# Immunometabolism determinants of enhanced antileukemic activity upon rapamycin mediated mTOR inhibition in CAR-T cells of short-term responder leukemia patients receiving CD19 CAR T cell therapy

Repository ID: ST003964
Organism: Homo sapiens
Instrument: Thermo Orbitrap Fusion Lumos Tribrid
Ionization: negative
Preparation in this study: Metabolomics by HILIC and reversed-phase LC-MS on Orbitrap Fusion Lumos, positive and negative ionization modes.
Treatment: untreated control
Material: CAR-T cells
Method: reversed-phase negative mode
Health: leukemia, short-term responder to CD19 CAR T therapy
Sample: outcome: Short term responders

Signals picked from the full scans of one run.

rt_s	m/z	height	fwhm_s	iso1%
882	311.2229	2.3e5	8	-
882	395.0331	1.9e5	16	-
882	186.9988	1.7e5	9	-
882	525.0557	1.7e5	10	-
882	495.0456	1.7e5	11	-
882	752.5556	1.6e5	13	-
883	355.2854	2.6e5	22	-
883	503.0338	1.6e5	13	-
883	707.0513	1.5e5	5	-
883	571.0406	1.6e5	4	-
883	212.9978	1.5e5	4	-
884	216.8537	3.1e5	123	-
884	560.9977	2.1e5	8	-
884	665.0421	2.1e5	6	-
884	573.0371	1.8e5	6	-
884	448.9864	1.6e5	4	-
884	315.2541	1.6e5	2	-
885	194.9243	2.8e5	93	-
885	621.0378	1.8e5	6	-
885	492.9926	1.6e5	7	-
885	826.5601	4.2e5	71	-
885	745.5557	2.3e5	60	-
885	593.0045	1.9e5	6	-
885	521.0437	1.8e5	7	-
886	750.5436	6.4e5	58	48
886	313.2387	4.4e5	5	-
886	297.2437	3.8e5	12	-
886	853.5790	1.7e5	10	-
886	243.0060	1.6e5	20	-
886	260.9161	1.5e5	5	-
886	669.0181	1.9e5	4	-
886	484.9862	1.6e5	4	-
887	285.1260	2.6e5	24	-
887	575.0345	1.6e5	4	-
887	528.9924	1.6e5	3	-
887	229.1081	1.3e5	5	-
887	613.0307	1.9e5	6	-
888	241.1082	2.1e5	39	-
888	388.9861	1.7e5	22	-
888	257.1394	1.5e5	2	-
888	373.1452	2.3e5	7	-
888	579.0079	1.6e5	8	-
888	199.0976	1.6e5	9	-
889	178.9934	1.7e5	14	-
890	118.9268	3.5e5	7	-
890	637.0104	1.9e5	8	-
890	151.0708	1.8e5	13	-
890	208.9843	1.5e5	4	-
890	257.1758	2.1e5	7	-
890	309.0163	1.7e5	7	-
890	328.9860	1.6e5	6	-
890	113.9262	1.6e5	7	-
890	102.9335	1.5e5	18	-
890	537.0377	1.4e5	5	-
891	282.9812	2.1e5	22	-
891	697.0471	1.9e5	6	-
891	233.0042	1.7e5	3	-
891	725.0417	1.7e5	7	-
891	635.0158	1.7e5	6	-
891	329.1607	1.6e5	6	-
891	395.0334	1.5e5	3	-
891	540.9921	1.5e5	7	-
892	425.3277	4.7e5	8	-
892	171.0663	2.2e5	78	-
892	591.0088	1.6e5	3	-
892	253.0103	1.6e5	3	-
892	414.9840	1.4e5	6	-
893	373.1867	1.7e5	6	-
893	473.2814	1.6e5	8	-
894	744.5544	4.1e5	79	-
894	842.5541	2.3e5	21	-
894	774.5430	1.8e5	16	-
894	381.3009	1.7e5	3	-
894	306.9824	1.7e5	9	-
894	443.0336	1.5e5	5	-
894	613.0113	1.5e5	5	-
894	551.0144	1.5e5	7	-
894	448.9865	1.6e5	7	-
895	559.0023	1.6e5	6	-
895	528.9926	1.8e5	2	-
896	297.0472	2.3e5	3	-
896	391.1974	2.0e5	29	-
896	243.1237	1.8e5	4	-
896	715.0380	1.7e5	3	-
896	223.0283	5.3e5	10	-
896	239.0597	3.5e5	8	-
896	383.2803	1.6e5	4	-
897	441.0365	1.6e5	5	-
897	402.9840	1.6e5	10	-
897	151.0708	1.6e5	7	-
897	255.0260	1.5e5	6	-
899	525.0556	1.8e5	4	-
899	516.9927	1.8e5	32	-
899	341.2697	1.7e5	3	-
899	164.9968	1.6e5	5	-
899	423.0273	1.9e5	9	-
899	395.0332	1.7e5	5	-
899	774.5432	1.5e5	3	-
900	495.0459	1.6e5	7	-
901	397.3323	4.1e5	7	-
901	482.9897	1.8e5	8	-
901	309.0162	1.7e5	11	-
901	560.9983	1.6e5	11	-
901	331.0200	1.9e5	42	-
901	389.0227	1.8e5	42	-
902	518.9893	1.7e5	8	-
902	313.2386	1.5e5	7	-
902	540.9921	1.5e5	4	-
902	591.0275	2.2e5	23	-
902	465.0547	2.1e5	18	-
902	575.0531	1.8e5	3	-
902	269.2121	1.6e5	3	-
902	341.0226	1.6e5	6	-
903	413.3276	5.8e5	7	-
903	412.9869	1.7e5	18	-
904	725.0413	2.3e5	2	-
904	571.0406	1.8e5	12	-
905	118.9266	3.6e5	9	-
905	768.5522	3.5e5	69	-
905	573.0370	1.9e5	7	-
905	525.0556	1.8e5	8	-
905	154.9926	1.8e5	7	-
905	329.1607	1.7e5	10	-
905	515.0334	1.7e5	14	-
905	327.2543	1.6e5	9	-
905	553.0310	1.6e5	4	-
905	395.3167	3.2e5	11	-
905	257.1030	1.8e5	44	-
906	609.0175	2.7e5	30	-
906	625.0497	2.4e5	3	-
906	697.0474	2.2e5	10	-
906	526.9959	2.0e5	29	-
906	571.0018	2.0e5	29	-
906	306.9824	1.7e5	12	-
906	388.9860	1.6e5	4	-
906	675.0455	2.0e5	24	-
906	581.0441	1.6e5	6	-
907	495.4419	4.9e5	11	-
907	271.2278	5.9e5	4	-
907	525.0368	1.9e5	14	-
907	475.0398	1.9e5	3	-
908	383.3166	4.5e5	6	-
909	118.9265	3.2e5	4	-
909	541.0504	1.7e5	23	-
909	199.0976	1.7e5	14	-
909	443.0338	1.6e5	6	-
909	271.1186	2.0e5	41	-
909	333.1556	1.7e5	11	-
910	367.1976	3.6e5	36	-
910	465.0546	1.8e5	5	-
910	575.0532	1.8e5	5	-
910	625.0118	1.7e5	7	-
911	317.1607	2.1e5	65	-
911	297.1531	1.7e5	8	-
911	317.0229	1.7e5	7	-
911	149.0096	2.5e5	7	-
911	617.0248	2.4e5	12	-
911	609.0387	2.2e5	7	-
911	413.0423	1.5e5	5	-
912	637.0107	1.9e5	6	-
913	239.0597	5.4e5	6	-
913	118.9267	3.2e5	7	-
913	171.0074	1.9e5	30	-
913	165.0409	6.0e5	8	-
913	729.1781	4.2e5	6	-
914	538.9958	2.3e5	27	-
914	639.0283	2.1e5	5	-
914	155.0714	1.6e5	6	-
915	730.1789	2.6e5	6	-
915	701.0232	2.4e5	11	-
915	647.0511	2.1e5	3	-
915	571.0404	1.9e5	5	-
915	495.0458	1.7e5	6	-
915	526.9956	1.7e5	2	-
915	355.2854	2.0e5	3	-
917	388.9863	2.1e5	14	-
917	484.9865	2.1e5	4	-
917	448.9867	2.1e5	21	-
917	613.0123	2.0e5	6	-
917	395.0332	1.8e5	5	-
917	330.9823	1.7e5	3	-
918	571.0020	2.1e5	15	-
918	625.0498	2.0e5	6	-
918	345.1556	2.4e5	13	-
918	575.0345	2.1e5	15	-
918	581.0445	2.0e5	10	-
918	525.0556	1.9e5	3	-
919	411.3484	2.4e5	5	-
919	409.3327	6.0e5	5	-
919	262.9760	4.3e5	32	-
919	224.9979	2.2e5	6	-
919	591.0476	2.1e5	7	-
919	343.1401	1.9e5	10	-
919	528.9929	1.7e5	3	-
920	349.0294	1.7e5	7	-
921	679.0565	2.5e5	11	-
921	427.0404	2.0e5	8	-
921	414.9840	2.0e5	10	-
921	599.0146	2.4e5	24	-
921	329.1607	1.8e5	5	-
922	173.0819	2.4e5	83	-
922	603.0091	2.0e5	10	-
922	589.0119	1.8e5	5	-
922	128.9285	1.9e5	6	-
922	413.0419	1.6e5	4	-
923	397.3325	2.6e5	13	-
923	725.0418	2.6e5	32	-
923	639.0285	2.0e5	4	-
924	506.9896	2.1e5	7	-
924	625.0499	2.1e5	4	-
924	497.0610	2.0e5	4	-
924	560.9988	1.9e5	7	-
924	208.9844	1.9e5	6	-
924	132.9915	2.9e5	92	-
924	538.9959	1.9e5	5	-
924	541.0505	1.9e5	3	-
925	242.9867	5.1e5	101	-
925	369.1932	3.0e5	60	-
925	309.0163	1.8e5	3	-
926	223.0284	6.6e5	12	-
926	572.9982	2.4e5	28	-
926	185.0030	1.9e5	17	-
926	199.0976	1.7e5	5	-
926	515.0336	2.1e5	12	-
927	317.0231	2.2e5	12	-
927	697.0115	2.0e5	7	-
928	116.9957	1.9e5	6	-
928	183.9919	4.2e5	142	-
928	613.0124	2.2e5	8	-
928	603.0085	2.1e5	3	-
929	165.0409	2.3e5	7	-
929	243.0060	2.3e5	58	-
929	243.1601	2.7e5	81	-
929	545.0433	2.5e5	4	-
929	525.0371	2.4e5	35	-
929	541.0504	2.1e5	2	-
929	330.9825	2.0e5	6	-
929	381.0353	1.9e5	16	-
929	374.0138	1.9e5	11	-
930	294.1826	4.9e5	54	-
930	877.2158	2.5e5	7	-
930	171.0074	2.5e5	20	-
930	233.0042	2.4e5	33	-
930	455.0345	2.1e5	3	-
930	775.0384	2.0e5	8	-
930	525.0557	2.0e5	11	-
930	257.1030	1.8e5	13	-
931	467.3743	3.3e5	11	-
931	259.1186	2.9e5	125	-
934	750.5438	2.1e5	8	-
935	537.0381	2.2e5	8	-
935	343.1400	2.0e5	7	-
935	633.0360	4.6e5	109	-
935	579.0080	2.2e5	4	-
936	679.0562	2.2e5	4	-
936	341.0224	1.9e5	8	-
936	273.0978	1.8e5	6	-
936	201.0768	2.2e5	91	-
936	528.9928	2.2e5	14	-
936	241.1081	2.1e5	12	-
937	507.4781	5.9e5	9	41
937	166.9935	3.1e5	175	-
937	277.0097	2.3e5	63	-
937	747.0441	2.2e5	10	-
937	775.0374	1.8e5	2	-
937	306.9826	2.2e5	29	-
937	269.0218	1.9e5	8	-
937	275.0126	1.7e5	6	-
938	575.0344	2.0e5	11	-
939	553.0313	2.4e5	6	-
939	484.9866	2.3e5	15	-
939	573.0375	2.0e5	10	-
939	421.0298	2.4e5	61	-
939	441.0366	2.3e5	36	-
940	605.0263	2.9e5	9	-
940	322.2140	2.0e5	19	-
940	114.9341	6.3e5	195	-
940	118.9269	4.1e5	61	-
940	439.3795	3.2e5	5	-
940	102.9320	3.0e5	44	-
940	587.0356	2.8e5	10	-
940	443.0337	2.7e5	26	-
940	593.0252	2.6e5	3	-
940	165.0193	2.6e5	103	-
940	591.0480	2.4e5	4	-
940	635.0160	2.4e5	5	-
941	159.0663	6.8e5	169	-
941	455.3747	4.5e5	7	-
941	157.0506	4.4e5	97	-
941	136.8917	4.0e5	11	-
941	132.8678	3.7e5	58	-
941	143.0714	3.6e5	138	-
941	245.1030	3.2e5	114	-
941	548.9991	2.8e5	41	-
941	571.0410	2.7e5	3	-
941	134.8652	2.4e5	48	-
941	589.0121	2.0e5	10	-
941	215.0924	3.9e5	166	-
941	229.0094	3.1e5	94	-
941	627.0292	2.3e5	9	-
941	171.0663	2.3e5	14	-
941	551.0149	2.3e5	33	-
941	541.0503	2.2e5	7	-
941	645.0196	2.1e5	8	-
941	243.1601	2.1e5	8	-
942	388.9861	2.3e5	18	-
942	515.0335	2.0e5	14	-
943	661.0305	4.0e5	108	-
943	426.9837	2.0e5	6	-
943	665.0418	3.7e5	83	-
943	437.3641	2.6e5	7	-
943	591.0091	2.5e5	4	-
944	615.0457	3.5e5	106	-
944	697.0473	2.8e5	35	-
944	205.0093	4.1e5	122	-
944	603.0091	2.9e5	6	-
944	545.0433	2.1e5	11	-
944	484.9867	2.1e5	2	-
944	327.0254	2.0e5	6	-
945	255.0261	3.4e5	71	-
945	233.0042	2.9e5	55	-
945	761.0240	2.0e5	4	-
946	223.0284	6.8e5	6	-
946	299.2594	3.6e5	3	-
946	313.0787	3.3e5	3	-
946	145.0506	3.3e5	113	-
946	725.0425	2.9e5	16	-
946	729.0188	2.5e5	12	-
946	528.9930	2.4e5	9	-
946	330.9825	2.3e5	5	-
946	239.0597	6.3e5	5	-
946	675.0460	2.6e5	19	-
946	599.0151	2.3e5	9	-
946	441.0368	2.1e5	10	-
946	165.0409	2.0e5	3	-
946	455.0343	2.0e5	4	-
947	531.0469	1.8e5	6	-
947	188.9979	4.1e5	123	-
947	747.0445	2.2e5	6	-
948	178.9934	3.0e5	113	-
948	525.0557	2.4e5	7	-
948	587.0360	2.4e5	6	-
948	349.0295	2.1e5	8	-
948	425.3643	5.2e5	6	-
948	223.0199	4.3e5	68	-
948	309.0162	2.6e5	37	-
948	597.0552	2.3e5	6	-
948	757.0473	2.1e5	8	-
948	185.0030	2.1e5	7	-
948	504.9927	2.1e5	4	-
948	315.0265	1.9e5	7	-
949	639.0286	2.5e5	15	-
949	575.0350	2.1e5	5	-
950	224.9970	2.0e5	8	-
950	775.0397	2.4e5	5	-
950	295.0188	2.0e5	8	-
953	421.0299	2.2e5	11	-
954	331.0202	3.0e5	106	-
954	128.9285	2.6e5	47	-
954	541.0505	2.0e5	6	-
955	601.0302	5.6e5	112	-
955	238.9947	4.2e5	115	-
955	565.0487	3.9e5	201	-
955	579.5360	3.9e5	12	-
955	190.9937	3.8e5	108	-
955	186.9988	3.6e5	100	-
955	277.0098	3.0e5	38	-
955	317.0231	2.8e5	38	-
955	165.0409	2.8e5	7	-
955	117.9190	2.7e5	25	-
955	327.0251	2.6e5	6	-
955	649.0322	2.4e5	6	-
955	427.0401	2.4e5	49	-
955	757.0478	2.2e5	4	-
955	407.0333	2.2e5	4	-
955	605.0265	2.7e5	21	-
956	171.0074	2.5e5	35	-
956	503.0345	2.3e5	23	-
957	253.0104	3.0e5	72	-
957	553.0317	2.2e5	7	-
957	305.0230	5.0e5	81	-
957	451.3796	3.4e5	5	-
957	295.0189	1.9e5	3	-
958	697.0470	2.6e5	10	-
958	185.0030	2.5e5	6	-
958	515.0335	2.5e5	10	-
958	591.0482	2.5e5	4	-
958	635.0157	2.4e5	6	-
958	537.0381	2.3e5	13	-
958	113.9262	4.5e5	69	-
958	729.0183	3.2e5	7	-
958	715.0379	2.9e5	90	-
958	609.0177	2.4e5	12	-
958	455.0340	2.3e5	18	-
958	625.0121	2.2e5	3	-
958	239.0597	2.2e5	7	-
958	632.9992	2.2e5	5	-
959	583.0017	4.2e5	80	-
959	197.0031	3.2e5	102	-
959	523.0401	2.8e5	116	-
